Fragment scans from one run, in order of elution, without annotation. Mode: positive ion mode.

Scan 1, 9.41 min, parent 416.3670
(123.078 : 30)
(125.126 : 33)
(135.080 : 46)
(137.061 : 28)
(150.068 : 160)
(151.045 : 31)
(151.077 : 430)
(152.085 : 32)
(163.076 : 56)
(165.050 : 30)
(177.092 : 40)
(191.106 : 116)
(192.962 : 40)
(205.125 : 32)
(235.158 : 41)
(247.898 : 31)
(258.086 : 30)
(366.172 : 36)
(400.231 : 42)
(411.960 : 36)
(414.287 : 35)
(416.366 : 999)

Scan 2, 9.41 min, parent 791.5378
(81.028 : 65)
(87.041 : 103)
(117.092 : 60)
(139.073 : 62)
(157.122 : 117)
(175.136 : 153)
(215.170 : 65)
(227.202 : 75)
(233.179 : 80)
(235.161 : 79)
(264.181 : 81)
(365.136 : 53)
(365.162 : 56)
(749.062 : 62)
(753.771 : 57)
(768.523 : 95)
(787.547 : 144)
(788.558 : 174)
(789.053 : 183)
(789.565 : 379)
(790.024 : 57)
(791.532 : 999)

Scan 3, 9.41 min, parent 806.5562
(87.045 : 172)
(101.096 : 75)
(117.090 : 218)
(151.109 : 68)
(175.138 : 94)
(244.158 : 90)
(317.893 : 66)
(337.100 : 71)
(389.775 : 80)
(542.034 : 73)
(679.463 : 84)
(707.161 : 68)
(727.972 : 75)
(737.488 : 141)
(796.545 : 92)
(802.547 : 99)
(802.609 : 305)
(803.607 : 148)
(804.072 : 205)
(804.557 : 115)
(804.628 : 146)
(806.555 : 999)

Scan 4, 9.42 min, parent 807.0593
(81.031 : 59)
(87.045 : 154)
(117.091 : 212)
(157.124 : 95)
(158.123 : 64)
(177.117 : 68)
(206.141 : 84)
(305.878 : 53)
(371.160 : 62)
(374.266 : 81)
(467.306 : 58)
(467.824 : 59)
(535.303 : 57)
(655.482 : 51)
(727.489 : 58)
(786.045 : 76)
(803.622 : 243)
(804.092 : 157)
(804.569 : 161)
(805.122 : 73)
(805.526 : 173)
(807.061 : 999)

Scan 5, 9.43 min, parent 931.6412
(87.043 : 48)
(99.080 : 50)
(117.092 : 38)
(175.137 : 53)
(337.110 : 37)
(505.333 : 30)
(621.414 : 65)
(622.422 : 51)
(680.471 : 31)
(795.549 : 30)
(853.584 : 57)
(876.030 : 31)
(903.106 : 37)
(912.615 : 65)
(925.679 : 32)
(927.659 : 49)
(928.167 : 60)
(928.646 : 77)
(929.168 : 156)
(929.674 : 173)
(929.974 : 33)
(931.647 : 999)

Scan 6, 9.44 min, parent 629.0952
(81.031 : 162)
(175.132 : 70)
(177.126 : 62)
(185.124 : 64)
(186.125 : 137)
(190.901 : 58)
(207.125 : 84)
(234.176 : 65)
(247.834 : 141)
(302.217 : 84)
(325.196 : 102)
(389.245 : 95)
(438.280 : 59)
(467.818 : 80)
(487.324 : 79)
(579.910 : 66)
(625.506 : 72)
(627.119 : 88)
(627.440 : 90)
(627.494 : 124)
(627.592 : 95)
(629.103 : 999)

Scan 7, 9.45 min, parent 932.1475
(99.080 : 35)
(115.077 : 23)
(117.089 : 23)
(157.126 : 28)
(429.279 : 25)
(447.293 : 28)
(503.320 : 30)
(563.376 : 25)
(621.415 : 44)
(679.448 : 31)
(735.490 : 23)
(737.495 : 38)
(795.544 : 27)
(796.546 : 21)
(911.632 : 32)
(928.650 : 38)
(929.163 : 155)
(929.236 : 30)
(929.680 : 143)
(930.169 : 79)
(930.641 : 295)
(932.147 : 999)

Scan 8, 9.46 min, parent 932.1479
(81.032 : 18)
(87.045 : 34)
(115.077 : 20)
(117.092 : 47)
(159.136 : 24)
(175.134 : 30)
(291.214 : 18)
(621.409 : 19)
(677.449 : 19)
(679.457 : 26)
(737.510 : 23)
(795.547 : 26)
(853.588 : 19)
(928.158 : 42)
(928.661 : 47)
(929.169 : 133)
(929.589 : 22)
(929.669 : 193)
(930.164 : 100)
(930.517 : 17)
(930.641 : 274)
(932.150 : 999)

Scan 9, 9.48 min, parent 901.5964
(81.031 : 19)
(87.044 : 144)
(99.081 : 21)
(203.128 : 45)
(233.179 : 23)
(345.227 : 20)
(505.341 : 19)
(553.219 : 20)
(737.491 : 40)
(823.547 : 21)
(841.918 : 24)
(842.253 : 35)
(878.600 : 82)
(879.096 : 102)
(879.615 : 36)
(880.111 : 25)
(880.610 : 31)
(897.639 : 25)
(899.121 : 219)
(899.624 : 299)
(899.957 : 20)
(901.601 : 999)

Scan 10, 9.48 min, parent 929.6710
(99.080 : 148)
(117.092 : 181)
(175.134 : 314)
(233.168 : 222)
(389.255 : 223)
(447.284 : 181)
(505.334 : 174)
(563.371 : 290)
(564.377 : 157)
(619.401 : 170)
(621.415 : 399)
(679.457 : 209)
(680.467 : 153)
(737.503 : 308)
(795.547 : 550)
(796.554 : 207)
(853.589 : 278)
(911.628 : 236)
(926.698 : 201)
(927.660 : 175)
(928.171 : 298)
(929.670 : 999)

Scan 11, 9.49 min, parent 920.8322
(99.100 : 474)
(101.115 : 409)
(115.098 : 274)
(117.113 : 999)
(157.153 : 308)
(175.166 : 694)
(186.158 : 361)
(215.186 : 516)
(233.218 : 417)
(244.213 : 591)
(273.243 : 518)
(302.267 : 482)
(331.293 : 339)
(563.487 : 287)
(621.540 : 279)
(679.591 : 356)
(737.645 : 359)
(853.746 : 337)
(916.801 : 890)
(917.298 : 864)
(917.808 : 500)
(918.300 : 243)

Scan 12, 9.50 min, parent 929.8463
(99.100 : 160)
(117.112 : 132)
(389.328 : 117)
(447.379 : 194)
(503.411 : 75)
(505.435 : 157)
(561.463 : 76)
(563.481 : 155)
(621.541 : 204)
(622.544 : 129)
(677.573 : 82)
(679.590 : 212)
(737.642 : 176)
(738.651 : 102)
(795.701 : 165)
(796.705 : 100)
(853.753 : 98)
(854.760 : 75)
(911.802 : 157)
(926.879 : 98)
(928.335 : 158)
(929.847 : 999)

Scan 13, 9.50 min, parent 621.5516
(81.047 : 544)
(87.060 : 334)
(117.114 : 585)
(175.167 : 358)
(186.158 : 312)
(215.191 : 445)
(247.876 : 329)
(248.210 : 385)
(267.231 : 358)
(313.261 : 312)
(380.316 : 300)
(389.322 : 334)
(409.345 : 721)
(438.369 : 406)
(447.376 : 660)
(496.419 : 280)
(505.435 : 356)
(618.866 : 334)
(619.201 : 605)
(619.483 : 999)
(619.541 : 646)
(621.547 : 390)

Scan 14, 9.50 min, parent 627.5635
(81.047 : 658)
(99.098 : 498)
(117.112 : 999)
(186.161 : 533)
(247.879 : 526)
(267.229 : 675)
(302.264 : 418)
(305.928 : 554)
(306.265 : 505)
(325.267 : 446)
(325.276 : 512)
(380.318 : 435)
(389.320 : 828)
(409.342 : 668)
(447.372 : 560)
(496.415 : 411)
(503.420 : 442)
(525.450 : 390)
(563.500 : 487)
(621.540 : 539)
(625.624 : 505)
(627.568 : 658)

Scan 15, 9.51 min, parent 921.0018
(99.117 : 383)
(101.134 : 431)
(117.135 : 656)
(157.182 : 487)
(159.198 : 341)
(175.199 : 711)
(215.225 : 554)
(233.264 : 639)
(244.260 : 674)
(273.290 : 687)
(302.323 : 630)
(331.354 : 387)
(447.470 : 365)
(505.530 : 400)
(563.589 : 346)
(621.651 : 521)
(679.723 : 394)
(737.782 : 458)
(795.846 : 372)
(916.973 : 840)
(917.474 : 999)
(917.974 : 695)

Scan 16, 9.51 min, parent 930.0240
(87.077 : 148)
(99.119 : 113)
(117.135 : 225)
(157.182 : 120)
(175.199 : 209)
(233.265 : 125)
(389.398 : 110)
(447.462 : 153)
(505.527 : 210)
(563.587 : 217)
(621.655 : 170)
(679.721 : 235)
(680.721 : 99)
(737.788 : 271)
(738.795 : 108)
(795.843 : 183)
(796.865 : 114)
(853.909 : 133)
(854.909 : 95)
(911.977 : 158)
(912.979 : 102)
(930.025 : 999)

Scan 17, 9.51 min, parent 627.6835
(81.064 : 433)
(117.136 : 999)
(175.199 : 642)
(186.192 : 613)
(233.265 : 371)
(244.255 : 380)
(244.760 : 377)
(247.920 : 537)
(248.260 : 413)
(267.280 : 513)
(302.319 : 348)
(306.328 : 345)
(331.348 : 421)
(371.379 : 351)
(380.384 : 360)
(389.399 : 672)
(447.461 : 949)
(467.985 : 492)
(505.521 : 548)
(563.587 : 678)
(621.652 : 766)
(627.682 : 875)

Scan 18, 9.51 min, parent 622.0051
(81.063 : 606)
(99.118 : 454)
(117.137 : 999)
(157.184 : 436)
(175.200 : 432)
(186.196 : 701)
(215.226 : 448)
(233.263 : 608)
(244.260 : 515)
(247.924 : 660)
(267.278 : 567)
(273.289 : 488)
(302.324 : 474)
(389.399 : 667)
(409.419 : 395)
(438.454 : 610)
(447.466 : 606)
(505.524 : 369)
(618.983 : 488)
(619.315 : 581)
(619.606 : 892)
(619.658 : 549)

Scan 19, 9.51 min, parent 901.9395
(87.077 : 173)
(99.116 : 31)
(101.135 : 38)
(200.197 : 23)
(203.205 : 25)
(287.301 : 25)
(302.324 : 24)
(505.515 : 18)
(563.588 : 18)
(842.235 : 19)
(842.576 : 46)
(850.400 : 25)
(878.933 : 67)
(879.427 : 60)
(879.935 : 63)
(880.439 : 26)
(897.971 : 23)
(899.375 : 18)
(899.460 : 233)
(899.631 : 31)
(899.960 : 198)
(901.940 : 999)

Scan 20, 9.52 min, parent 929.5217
(99.118 : 61)
(117.135 : 59)
(175.199 : 70)
(389.400 : 71)
(447.462 : 82)
(505.531 : 124)
(506.528 : 65)
(563.592 : 181)
(564.597 : 52)
(621.654 : 140)
(622.662 : 54)
(679.720 : 162)
(680.725 : 57)
(737.785 : 147)
(738.779 : 58)
(795.850 : 107)
(796.846 : 61)
(853.904 : 104)
(911.966 : 55)
(927.057 : 77)
(927.551 : 87)
(929.520 : 999)

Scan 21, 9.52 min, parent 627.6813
(81.062 : 383)
(99.118 : 449)
(117.135 : 730)
(157.164 : 347)
(247.923 : 893)
(248.260 : 365)
(273.288 : 373)
(286.968 : 406)
(305.991 : 652)
(331.335 : 461)
(389.402 : 821)
(409.423 : 363)
(409.919 : 360)
(438.452 : 383)
(447.460 : 999)
(467.999 : 426)
(496.528 : 347)
(497.018 : 330)
(505.525 : 814)
(563.592 : 837)
(583.614 : 373)
(621.663 : 966)

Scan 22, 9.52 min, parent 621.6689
(81.062 : 513)
(99.118 : 379)
(117.136 : 999)
(175.200 : 423)
(186.197 : 418)
(244.261 : 458)
(247.923 : 642)
(248.257 : 418)
(267.279 : 397)
(273.288 : 515)
(380.391 : 586)
(389.401 : 444)
(408.411 : 338)
(409.422 : 399)
(438.452 : 402)
(447.463 : 605)
(496.515 : 330)
(505.530 : 532)
(563.590 : 431)
(618.984 : 762)
(619.314 : 841)
(619.602 : 745)

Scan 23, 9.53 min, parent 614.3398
(81.062 : 274)
(87.078 : 538)
(99.118 : 407)
(101.134 : 293)
(108.128 : 950)
(115.121 : 343)
(117.135 : 999)
(137.158 : 473)
(157.181 : 388)
(166.189 : 610)
(175.199 : 575)
(176.204 : 217)
(186.197 : 270)
(195.222 : 199)
(215.231 : 343)
(233.262 : 502)
(244.260 : 216)
(273.291 : 339)
(389.396 : 399)
(447.462 : 326)
(505.526 : 288)
(611.614 : 241)

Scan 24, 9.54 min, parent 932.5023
(117.135 : 11)
(157.182 : 9)
(175.199 : 8)
(244.258 : 8)
(447.463 : 17)
(505.525 : 21)
(563.589 : 24)
(621.655 : 21)
(679.720 : 21)
(680.721 : 10)
(737.784 : 24)
(795.854 : 23)
(796.849 : 9)
(853.909 : 17)
(911.978 : 12)
(928.527 : 9)
(929.009 : 11)
(929.523 : 155)
(930.025 : 151)
(930.525 : 89)
(930.995 : 88)
(932.503 : 999)

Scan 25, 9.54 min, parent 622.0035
(81.062 : 643)
(99.118 : 633)
(117.135 : 787)
(175.197 : 340)
(186.196 : 492)
(233.265 : 379)
(244.262 : 461)
(247.926 : 872)
(248.261 : 415)
(267.280 : 461)
(380.395 : 458)
(389.401 : 445)
(409.422 : 999)
(438.456 : 481)
(447.461 : 617)
(467.485 : 656)
(496.521 : 444)
(505.527 : 610)
(563.593 : 557)
(618.981 : 703)
(619.312 : 602)
(619.606 : 560)

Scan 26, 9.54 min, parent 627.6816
(81.062 : 514)
(99.118 : 458)
(101.135 : 304)
(117.135 : 623)
(157.182 : 320)
(175.199 : 565)
(186.196 : 581)
(244.258 : 643)
(247.923 : 814)
(267.277 : 679)
(325.342 : 328)
(344.703 : 316)
(389.399 : 999)
(409.422 : 368)
(438.458 : 470)
(447.463 : 774)
(467.489 : 641)
(467.985 : 332)
(505.528 : 673)
(563.597 : 563)
(621.656 : 885)
(627.679 : 368)

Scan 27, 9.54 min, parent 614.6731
(81.061 : 266)
(87.076 : 673)
(99.119 : 571)
(108.127 : 841)
(115.119 : 542)
(117.135 : 999)
(137.160 : 476)
(157.181 : 349)
(166.193 : 707)
(175.199 : 648)
(186.197 : 202)
(195.222 : 256)
(195.881 : 400)
(215.231 : 431)
(233.262 : 574)
(244.258 : 253)
(291.326 : 280)
(302.324 : 225)
(389.396 : 291)
(447.464 : 430)
(505.532 : 333)
(611.629 : 341)

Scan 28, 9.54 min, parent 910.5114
(81.061 : 129)
(87.077 : 402)
(99.119 : 223)
(101.135 : 224)
(108.127 : 125)
(115.119 : 404)
(117.136 : 953)
(137.160 : 245)
(157.182 : 421)
(175.200 : 999)
(204.232 : 171)
(233.264 : 716)
(262.296 : 182)
(273.308 : 126)
(291.330 : 281)
(320.358 : 164)
(367.409 : 90)
(407.454 : 101)
(417.402 : 95)
(475.475 : 127)
(592.598 : 97)
(893.952 : 132)

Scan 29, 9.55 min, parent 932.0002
(99.118 : 10)
(117.136 : 14)
(175.201 : 12)
(389.400 : 12)
(447.469 : 19)
(505.526 : 15)
(563.590 : 25)
(621.654 : 27)
(679.721 : 28)
(737.787 : 24)
(738.784 : 15)
(795.848 : 20)
(796.843 : 10)
(853.910 : 16)
(911.975 : 11)
(921.504 : 10)
(928.044 : 10)
(928.522 : 9)
(929.010 : 13)
(929.521 : 160)
(930.024 : 188)
(932.000 : 999)

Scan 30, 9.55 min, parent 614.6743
(81.062 : 243)
(87.075 : 154)
(99.118 : 344)
(108.127 : 418)
(115.119 : 173)
(117.136 : 999)
(137.159 : 403)
(157.182 : 186)
(166.191 : 398)
(175.199 : 460)
(186.197 : 230)
(195.223 : 227)
(215.232 : 326)
(233.263 : 428)
(244.260 : 177)
(291.325 : 136)
(389.400 : 198)
(447.463 : 253)
(448.466 : 147)
(505.523 : 217)
(563.591 : 270)
(611.613 : 250)

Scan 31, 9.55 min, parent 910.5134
(87.077 : 471)
(99.118 : 403)
(101.135 : 188)
(108.127 : 382)
(115.119 : 359)
(117.135 : 999)
(137.160 : 142)
(157.180 : 248)
(173.182 : 100)
(175.200 : 546)
(204.232 : 297)
(233.263 : 717)
(234.267 : 107)
(262.296 : 395)
(262.796 : 150)
(291.330 : 452)
(291.826 : 89)
(292.331 : 116)
(320.364 : 126)
(349.393 : 149)
(378.427 : 99)
(425.476 : 88)

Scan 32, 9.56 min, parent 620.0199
(81.061 : 580)
(99.119 : 410)
(115.119 : 434)
(117.134 : 913)
(157.182 : 322)
(175.198 : 394)
(186.194 : 694)
(244.260 : 666)
(247.924 : 999)
(248.260 : 389)
(267.278 : 320)
(273.293 : 291)
(302.323 : 393)
(313.318 : 463)
(351.361 : 294)
(371.383 : 334)
(389.399 : 686)
(409.425 : 510)
(438.456 : 468)
(447.464 : 749)
(505.529 : 565)
(563.592 : 509)

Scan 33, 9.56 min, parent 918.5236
(99.118 : 318)
(115.118 : 281)
(117.136 : 776)
(157.181 : 306)
(175.199 : 580)
(215.227 : 447)
(233.262 : 356)
(244.258 : 360)
(273.289 : 389)
(291.329 : 237)
(302.324 : 337)
(331.351 : 293)
(389.401 : 357)
(447.465 : 481)
(505.530 : 466)
(563.590 : 409)
(621.655 : 613)
(679.717 : 494)
(737.782 : 531)
(795.845 : 392)
(853.910 : 384)
(916.971 : 999)

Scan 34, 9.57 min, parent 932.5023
(117.136 : 9)
(157.180 : 7)
(175.198 : 9)
(389.398 : 17)
(447.465 : 18)
(505.529 : 22)
(563.589 : 16)
(621.656 : 22)
(622.661 : 9)
(679.715 : 25)
(737.786 : 22)
(738.788 : 9)
(795.847 : 16)
(796.853 : 12)
(853.911 : 12)
(911.973 : 10)
(928.523 : 10)
(929.013 : 8)
(929.520 : 147)
(930.023 : 136)
(930.525 : 98)
(932.501 : 999)

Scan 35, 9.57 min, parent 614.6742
(81.063 : 250)
(87.077 : 260)
(99.119 : 514)
(108.126 : 771)
(115.119 : 364)
(117.135 : 999)
(137.158 : 670)
(157.180 : 461)
(166.191 : 226)
(175.199 : 550)
(186.195 : 284)
(195.224 : 190)
(195.880 : 288)
(206.219 : 213)
(215.226 : 354)
(233.263 : 565)
(273.286 : 222)
(389.394 : 239)
(447.465 : 218)
(493.686 : 221)
(505.526 : 264)
(611.625 : 215)

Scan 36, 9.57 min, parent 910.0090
(87.078 : 541)
(99.118 : 356)
(101.134 : 435)
(108.129 : 221)
(115.120 : 628)
(117.135 : 999)
(137.158 : 197)
(157.181 : 547)
(175.197 : 800)
(204.228 : 269)
(229.224 : 135)
(233.264 : 908)
(234.267 : 141)
(262.298 : 696)
(263.295 : 130)
(273.308 : 160)
(291.327 : 442)
(320.362 : 298)
(349.388 : 218)
(407.455 : 158)
(533.537 : 126)
(658.723 : 136)

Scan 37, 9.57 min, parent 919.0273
(99.117 : 588)
(117.136 : 777)
(157.181 : 501)
(175.199 : 702)
(186.195 : 456)
(215.229 : 437)
(233.262 : 499)
(244.258 : 606)
(273.290 : 741)
(302.321 : 497)
(331.352 : 491)
(389.402 : 466)
(447.464 : 521)
(505.528 : 546)
(563.593 : 629)
(621.653 : 641)
(679.717 : 653)
(737.783 : 605)
(795.849 : 509)
(853.905 : 496)
(916.969 : 949)
(917.473 : 999)

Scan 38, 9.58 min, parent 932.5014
(117.134 : 16)
(157.182 : 8)
(175.199 : 8)
(302.326 : 8)
(389.398 : 13)
(447.462 : 18)
(505.526 : 20)
(563.589 : 24)
(621.656 : 25)
(622.661 : 10)
(679.718 : 20)
(680.719 : 12)
(737.782 : 31)
(738.784 : 8)
(795.846 : 20)
(853.907 : 13)
(911.973 : 9)
(929.016 : 9)
(929.521 : 138)
(930.021 : 172)
(930.524 : 97)
(932.502 : 999)

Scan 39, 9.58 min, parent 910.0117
(87.077 : 326)
(99.118 : 447)
(101.134 : 222)
(108.127 : 409)
(115.119 : 292)
(117.136 : 937)
(137.160 : 120)
(157.184 : 401)
(166.191 : 152)
(175.200 : 682)
(195.225 : 120)
(204.234 : 296)
(233.263 : 999)
(262.299 : 318)
(291.329 : 499)
(291.831 : 140)
(292.333 : 140)
(320.359 : 175)
(349.391 : 170)
(367.410 : 197)
(407.452 : 145)
(599.665 : 119)

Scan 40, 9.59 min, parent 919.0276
(99.118 : 428)
(101.133 : 555)
(115.119 : 408)
(117.136 : 999)
(157.181 : 516)
(175.199 : 848)
(186.196 : 461)
(233.262 : 580)
(244.259 : 748)
(273.292 : 730)
(302.323 : 703)
(389.402 : 467)
(447.464 : 748)
(505.529 : 684)
(563.592 : 612)
(621.654 : 585)
(679.718 : 914)
(737.781 : 723)
(795.845 : 644)
(853.907 : 466)
(916.971 : 771)
(917.470 : 699)

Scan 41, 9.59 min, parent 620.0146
(81.061 : 853)
(99.118 : 350)
(117.135 : 999)
(175.200 : 543)
(186.195 : 592)
(215.227 : 366)
(233.266 : 327)
(244.258 : 506)
(247.925 : 758)
(267.280 : 490)
(302.321 : 359)
(351.360 : 386)
(380.388 : 711)
(380.893 : 470)
(389.400 : 824)
(409.424 : 323)
(438.454 : 699)
(447.461 : 863)
(467.490 : 563)
(496.519 : 459)
(505.528 : 554)
(563.591 : 418)

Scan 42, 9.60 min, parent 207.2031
(83.093 : 59)
(84.075 : 29)
(125.142 : 16)
(139.037 : 16)
(148.099 : 22)
(148.144 : 265)
(149.139 : 15)
(150.133 : 17)
(165.176 : 654)
(165.202 : 48)
(166.162 : 138)
(207.202 : 999)

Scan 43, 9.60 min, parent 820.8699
(99.116 : 65)
(100.122 : 50)
(108.127 : 87)
(117.136 : 96)
(119.131 : 50)
(157.180 : 166)
(166.191 : 63)
(175.204 : 73)
(233.263 : 62)
(236.254 : 48)
(337.226 : 50)
(764.478 : 191)
(764.812 : 170)
(765.148 : 193)
(765.493 : 68)
(798.358 : 96)
(817.875 : 67)
(817.969 : 70)
(818.176 : 48)
(818.376 : 190)
(818.884 : 255)
(820.867 : 999)

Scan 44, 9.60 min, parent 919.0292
(99.118 : 315)
(101.134 : 378)
(117.135 : 999)
(157.181 : 289)
(175.199 : 604)
(215.227 : 395)
(233.262 : 404)
(244.259 : 439)
(273.292 : 504)
(302.325 : 323)
(331.354 : 315)
(360.386 : 268)
(389.403 : 328)
(447.463 : 346)
(505.527 : 288)
(563.592 : 380)
(621.656 : 313)
(679.718 : 536)
(737.789 : 472)
(795.845 : 370)
(916.970 : 343)
(917.476 : 375)

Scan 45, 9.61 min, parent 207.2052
(83.091 : 60)
(124.134 : 124)
(125.119 : 51)
(134.104 : 21)
(148.142 : 365)
(149.120 : 17)
(149.144 : 62)
(165.177 : 580)
(166.162 : 132)
(167.167 : 14)
(167.177 : 22)
(205.107 : 13)
(207.203 : 999)

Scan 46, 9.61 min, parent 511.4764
(87.078 : 78)
(119.131 : 30)
(142.955 : 35)
(142.992 : 999)
(143.991 : 34)
(144.987 : 74)
(161.014 : 31)
(186.170 : 34)
(203.142 : 26)
(243.153 : 34)
(245.214 : 43)
(267.222 : 26)
(286.139 : 36)
(288.964 : 31)
(340.208 : 39)
(365.272 : 38)
(412.483 : 29)
(472.481 : 44)
(508.778 : 145)
(509.461 : 74)
(509.689 : 53)
(509.781 : 65)

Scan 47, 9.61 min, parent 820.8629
(81.062 : 53)
(87.075 : 62)
(99.115 : 67)
(108.126 : 61)
(117.134 : 56)
(166.189 : 59)
(175.199 : 150)
(195.221 : 50)
(215.253 : 60)
(235.248 : 57)
(264.280 : 81)
(337.236 : 57)
(764.487 : 174)
(764.818 : 145)
(765.136 : 75)
(798.344 : 71)
(816.898 : 56)
(817.884 : 132)
(817.933 : 65)
(818.390 : 389)
(818.892 : 222)
(820.867 : 999)

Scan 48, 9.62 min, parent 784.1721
(87.078 : 244)
(99.120 : 71)
(101.109 : 66)
(117.136 : 99)
(175.198 : 87)
(221.251 : 62)
(233.267 : 78)
(383.747 : 70)
(445.389 : 69)
(447.467 : 85)
(506.530 : 77)
(526.047 : 83)
(554.589 : 66)
(583.610 : 63)
(679.725 : 77)
(780.816 : 80)
(781.197 : 64)
(781.507 : 213)
(781.836 : 167)
(782.185 : 374)
(782.510 : 264)
(784.167 : 999)

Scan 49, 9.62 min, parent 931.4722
(87.077 : 77)
(117.135 : 71)
(157.182 : 50)
(175.200 : 71)
(233.263 : 56)
(331.340 : 52)
(389.399 : 79)
(447.462 : 79)
(505.527 : 145)
(563.589 : 120)
(621.653 : 158)
(622.658 : 67)
(679.722 : 121)
(680.720 : 67)
(737.781 : 158)
(795.847 : 139)
(853.916 : 139)
(908.462 : 66)
(928.498 : 153)
(928.999 : 200)
(929.520 : 999)
(931.480 : 671)

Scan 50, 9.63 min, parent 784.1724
(87.076 : 150)
(99.119 : 162)
(117.135 : 102)
(137.171 : 59)
(157.161 : 70)
(157.184 : 88)
(175.200 : 62)
(203.206 : 101)
(380.387 : 63)
(389.391 : 89)
(438.457 : 72)
(525.559 : 98)
(679.722 : 62)
(737.785 : 77)
(776.840 : 59)
(780.805 : 56)
(781.498 : 138)
(781.831 : 180)
(782.186 : 292)
(782.517 : 286)
(782.578 : 68)
(784.172 : 999)

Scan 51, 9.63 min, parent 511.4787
(99.115 : 24)
(101.111 : 28)
(130.112 : 48)
(134.144 : 35)
(135.166 : 25)
(142.961 : 36)
(142.992 : 999)
(144.985 : 58)
(148.987 : 30)
(161.012 : 57)
(218.953 : 28)
(237.234 : 26)
(243.134 : 26)
(254.265 : 27)
(387.695 : 35)
(493.525 : 24)
(494.563 : 28)
(508.769 : 231)
(509.524 : 50)
(509.687 : 34)
(509.780 : 48)
(511.474 : 208)

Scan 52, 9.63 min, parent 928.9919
(87.077 : 618)
(99.118 : 211)
(117.135 : 319)
(175.200 : 465)
(331.359 : 210)
(389.398 : 305)
(447.463 : 383)
(505.527 : 451)
(563.595 : 474)
(621.649 : 524)
(679.720 : 825)
(680.725 : 371)
(737.779 : 621)
(738.781 : 334)
(795.851 : 419)
(796.856 : 259)
(853.919 : 423)
(907.964 : 374)
(911.976 : 324)
(925.997 : 191)
(927.036 : 346)
(929.002 : 999)

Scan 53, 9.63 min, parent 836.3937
(99.119 : 391)
(115.119 : 144)
(117.135 : 271)
(175.200 : 154)
(186.194 : 175)
(267.277 : 204)
(438.456 : 138)
(447.461 : 197)
(467.488 : 161)
(505.522 : 197)
(526.046 : 147)
(554.593 : 123)
(555.081 : 161)
(583.612 : 141)
(783.490 : 153)
(783.833 : 254)
(784.174 : 242)
(784.506 : 209)
(833.417 : 166)
(833.888 : 167)
(833.924 : 277)
(836.396 : 999)

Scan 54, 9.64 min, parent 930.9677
(87.076 : 68)
(117.137 : 66)
(389.401 : 62)
(447.464 : 80)
(505.526 : 56)
(563.596 : 68)
(621.655 : 100)
(679.714 : 109)
(737.787 : 119)
(738.785 : 49)
(795.842 : 76)
(796.837 : 43)
(853.917 : 77)
(854.914 : 40)
(908.467 : 68)
(911.979 : 51)
(927.026 : 41)
(927.529 : 63)
(928.053 : 48)
(928.495 : 196)
(928.996 : 309)
(930.974 : 999)

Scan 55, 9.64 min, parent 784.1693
(87.076 : 91)
(117.135 : 74)
(157.179 : 76)
(206.217 : 47)
(389.398 : 66)
(402.769 : 56)
(496.515 : 44)
(505.522 : 54)
(553.578 : 56)
(554.585 : 70)
(555.091 : 45)
(621.650 : 57)
(679.728 : 49)
(737.779 : 56)
(780.811 : 52)
(780.865 : 57)
(781.503 : 139)
(781.849 : 145)
(781.944 : 57)
(782.186 : 123)
(782.527 : 292)
(784.169 : 999)

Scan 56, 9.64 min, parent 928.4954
(87.077 : 842)
(99.119 : 263)
(117.135 : 200)
(175.198 : 248)
(389.405 : 190)
(447.462 : 520)
(505.530 : 220)
(563.591 : 484)
(621.656 : 404)
(622.655 : 200)
(679.721 : 462)
(680.728 : 318)
(737.785 : 524)
(738.782 : 220)
(795.850 : 335)
(853.908 : 368)
(907.962 : 258)
(908.470 : 422)
(908.967 : 191)
(911.974 : 228)
(926.520 : 208)
(928.497 : 999)

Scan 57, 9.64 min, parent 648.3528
(87.079 : 33)
(157.053 : 37)
(186.195 : 31)
(233.266 : 22)
(267.289 : 23)
(337.235 : 999)
(338.236 : 140)
(447.463 : 25)
(646.043 : 22)
(646.675 : 64)
(646.741 : 38)
(648.356 : 470)

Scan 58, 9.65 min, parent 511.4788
(90.101 : 25)
(119.128 : 31)
(142.993 : 999)
(144.997 : 70)
(161.009 : 71)
(163.010 : 29)
(166.165 : 21)
(173.138 : 23)
(234.246 : 27)
(254.307 : 33)
(281.174 : 22)
(282.341 : 37)
(411.430 : 25)
(469.525 : 22)
(470.418 : 25)
(508.456 : 24)
(508.514 : 30)
(508.743 : 63)
(508.785 : 90)
(509.700 : 190)
(509.769 : 43)
(511.485 : 131)

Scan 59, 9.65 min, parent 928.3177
(87.060 : 456)
(99.100 : 157)
(117.114 : 167)
(157.151 : 115)
(233.221 : 108)
(389.325 : 218)
(447.378 : 166)
(505.435 : 113)
(563.486 : 160)
(621.539 : 194)
(679.583 : 158)
(680.594 : 137)
(737.646 : 179)
(795.694 : 235)
(907.791 : 234)
(908.288 : 326)
(908.788 : 167)
(909.294 : 138)
(911.803 : 153)
(925.831 : 283)
(926.339 : 253)
(928.318 : 999)

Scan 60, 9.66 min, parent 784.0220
(87.060 : 45)
(101.113 : 54)
(229.180 : 36)
(371.311 : 38)
(380.318 : 71)
(383.657 : 37)
(445.306 : 41)
(447.376 : 45)
(467.401 : 40)
(467.898 : 53)
(468.403 : 40)
(505.429 : 37)
(641.557 : 49)
(679.600 : 74)
(680.596 : 41)
(737.641 : 93)
(780.727 : 38)
(781.371 : 84)
(781.690 : 173)
(782.034 : 208)
(782.374 : 156)
(784.023 : 999)

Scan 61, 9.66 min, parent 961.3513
(87.062 : 27)
(117.115 : 38)
(175.161 : 27)
(233.222 : 28)
(337.163 : 34)
(505.437 : 22)
(603.514 : 23)
(621.540 : 23)
(679.592 : 25)
(737.634 : 26)
(795.696 : 57)
(796.695 : 29)
(853.749 : 29)
(873.242 : 26)
(911.796 : 33)
(957.353 : 46)
(957.859 : 55)
(958.368 : 112)
(958.877 : 170)
(959.366 : 125)
(959.844 : 404)
(961.353 : 999)

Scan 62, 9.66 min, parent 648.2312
(81.047 : 31)
(115.099 : 36)
(117.113 : 30)
(175.163 : 32)
(186.161 : 59)
(233.220 : 45)
(247.879 : 69)
(267.228 : 62)
(305.260 : 33)
(331.291 : 26)
(337.169 : 999)
(338.171 : 112)
(371.319 : 39)
(447.376 : 28)
(466.379 : 27)
(561.465 : 33)
(563.483 : 36)
(621.538 : 41)
(630.725 : 26)
(640.904 : 27)
(646.542 : 66)
(648.233 : 960)

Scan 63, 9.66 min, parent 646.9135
(117.112 : 98)
(175.165 : 60)
(186.158 : 93)
(233.217 : 73)
(244.209 : 46)
(247.202 : 49)
(247.874 : 66)
(255.003 : 87)
(262.306 : 71)
(264.323 : 48)
(286.926 : 48)
(329.257 : 65)
(337.170 : 999)
(338.176 : 72)
(351.291 : 48)
(387.309 : 47)
(389.321 : 52)
(447.372 : 77)
(505.430 : 44)
(620.029 : 43)
(643.542 : 44)
(643.631 : 45)

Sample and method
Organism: Homo sapiens
MS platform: maXis
Study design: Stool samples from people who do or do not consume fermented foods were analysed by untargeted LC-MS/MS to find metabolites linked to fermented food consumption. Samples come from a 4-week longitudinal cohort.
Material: feces
Data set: Danone fermentation study
